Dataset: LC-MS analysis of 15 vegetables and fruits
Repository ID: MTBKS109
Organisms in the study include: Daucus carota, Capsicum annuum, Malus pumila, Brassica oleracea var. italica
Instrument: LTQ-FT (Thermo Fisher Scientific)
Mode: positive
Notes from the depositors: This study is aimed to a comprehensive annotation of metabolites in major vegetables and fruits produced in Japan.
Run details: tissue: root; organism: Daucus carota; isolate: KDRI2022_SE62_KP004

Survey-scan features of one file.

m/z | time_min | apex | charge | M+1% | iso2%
755.252 | 52.84 | 8.9e3 | - | - | -
430.171 | 52.84 | 6.0e3 | - | - | -
418.280 | 52.91 | 8.0e3 | - | - | -
216.123 | 52.91 | 3.3e3 | - | - | -
219.076 | 52.97 | 6.2e3 | - | - | -
602.310 | 53.03 | 1.5e4 | - | - | -
339.107 | 53.14 | 5.8e4 | - | - | -
427.123 | 53.14 | 3.0e4 | - | - | -
391.102 | 53.14 | 1.7e4 | - | - | -
676.385 | 53.21 | 6.0e3 | - | - | -
462.010 | 53.26 | 1.0e4 | - | - | -
348.999 | 53.26 | 6.3e3 | - | - | -
1107.200 | 53.31 | 3.8e4 | - | - | -
747.088 | 53.31 | 2.8e4 | - | - | -
632.158 | 53.31 | 2.2e4 | - | - | -
562.587 | 53.31 | 2.1e4 | - | - | -
637.051 | 53.31 | 2.1e4 | - | - | -
695.088 | 53.31 | 1.8e4 | - | - | -
674.210 | 53.31 | 1.4e4 | - | - | -
525.066 | 53.31 | 1.4e4 | - | - | -
959.677 | 53.31 | 1.3e4 | - | - | -
558.125 | 53.31 | 1.0e4 | - | - | -
660.108 | 53.31 | 1.0e4 | - | - | -
590.586 | 53.35 | 4.8e4 | 2 | 55 | -
841.626 | 53.35 | 4.5e4 | 2 | 64 | -
833.139 | 53.35 | 3.7e4 | 2 | 82 | -
614.739 | 53.35 | 3.6e4 | - | - | -
750.203 | 53.35 | 3.5e4 | - | - | -
523.088 | 53.35 | 2.9e4 | - | - | -
332.060 | 53.35 | 2.8e4 | - | - | -
1112.183 | 53.35 | 2.6e4 | 2 | 120 | -
541.096 | 53.35 | 2.3e4 | - | - | -
923.185 | 53.35 | 1.9e4 | - | - | -
613.167 | 53.35 | 1.8e4 | - | - | -
737.179 | 53.35 | 1.4e4 | - | - | -
1138.123 | 53.35 | 1.3e4 | - | - | -
660.194 | 53.35 | 1.2e4 | - | - | -
839.164 | 53.35 | 1.2e4 | - | - | -
163.039 | 53.35 | 1.1e4 | - | - | -
349.015 | 53.35 | 8.8e3 | - | - | -
349.111 | 53.35 | 8.1e3 | - | - | -
581.069 | 53.39 | 7.9e4 | 1 | 22 | 11
638.058 | 53.39 | 6.9e4 | 1 | 32 | -
588.171 | 53.39 | 5.9e4 | 1 | 30 | -
602.150 | 53.39 | 4.9e4 | 1 | 26 | -
207.159 | 53.39 | 4.4e4 | - | - | -
367.065 | 53.39 | 4.0e4 | - | - | -
236.092 | 53.39 | 3.9e4 | - | - | -
1139.134 | 53.39 | 3.6e4 | - | - | -
1083.205 | 53.39 | 2.7e4 | 1 | 75 | -
562.955 | 53.39 | 1.9e4 | - | - | -
847.063 | 53.39 | 1.3e4 | - | - | -
195.065 | 53.44 | 7.5e4 | - | - | -
889.144 | 53.44 | 5.4e4 | 1 | 52 | -
608.097 | 53.44 | 3.4e4 | 1 | 45 | -
1100.228 | 53.44 | 2.3e4 | - | - | -
962.241 | 53.44 | 2.3e4 | - | - | -
587.077 | 53.44 | 2.2e4 | - | - | -
1108.194 | 53.44 | 2.1e4 | 1 | 91 | -
570.075 | 53.44 | 2.1e4 | - | - | -
610.566 | 53.44 | 2.1e4 | - | - | -
615.791 | 53.44 | 1.9e4 | - | - | -
224.186 | 53.44 | 1.5e4 | - | - | -
169.012 | 53.44 | 1.4e4 | - | - | -
560.320 | 53.44 | 8.3e3 | - | - | -
266.232 | 53.44 | 7.4e3 | - | - | -
687.155 | 53.52 | 3.0e4 | - | - | -
325.210 | 53.59 | 7.0e3 | - | - | -
326.105 | 53.66 | 1.7e4 | - | - | -
582.246 | 53.73 | 1.7e4 | - | - | -
545.289 | 53.90 | 3.5e4 | - | - | -
846.060 | 53.98 | 4.7e3 | - | - | -
294.133 | 54.03 | 2.5e4 | - | - | -
748.641 | 54.03 | 1.3e4 | - | - | -
546.122 | 54.03 | 4.8e3 | - | - | -
1136.581 | 54.08 | 7.3e4 | 1 | 55 | 21
439.356 | 54.08 | 5.4e4 | 1 | 29 | -
957.504 | 54.08 | 2.8e4 | - | - | -
607.755 | 54.08 | 2.6e4 | 2 | 65 | -
1119.553 | 54.08 | 1.7e4 | - | - | -
198.185 | 54.08 | 1.7e4 | - | - | -
633.399 | 54.08 | 1.0e4 | - | - | -
355.103 | 54.08 | 3.3e3 | - | - | -
363.071 | 54.14 | 1.1e4 | - | - | -
548.139 | 54.19 | 8.5e3 | - | - | -
369.118 | 54.19 | 7.5e3 | - | - | -
387.128 | 54.24 | 1.7e4 | - | - | -
333.299 | 54.31 | 5.2e3 | - | - | -
216.123 | 54.37 | 4.1e3 | - | - | -
1124.095 | 54.43 | 5.6e3 | - | - | -
858.275 | 54.49 | 2.6e4 | 1 | 42 | -
921.252 | 54.49 | 1.0e4 | - | - | -
562.073 | 54.49 | 5.6e3 | - | - | -
781.216 | 54.60 | 1.7e4 | - | - | -
751.772 | 54.60 | 6.3e3 | - | - | -
265.118 | 54.60 | 3.9e3 | - | - | -
598.242 | 54.65 | 1.2e4 | - | - | -
564.171 | 54.65 | 1.1e4 | - | - | -
387.128 | 54.71 | 4.1e4 | - | - | -
580.201 | 54.71 | 3.6e4 | - | - | -
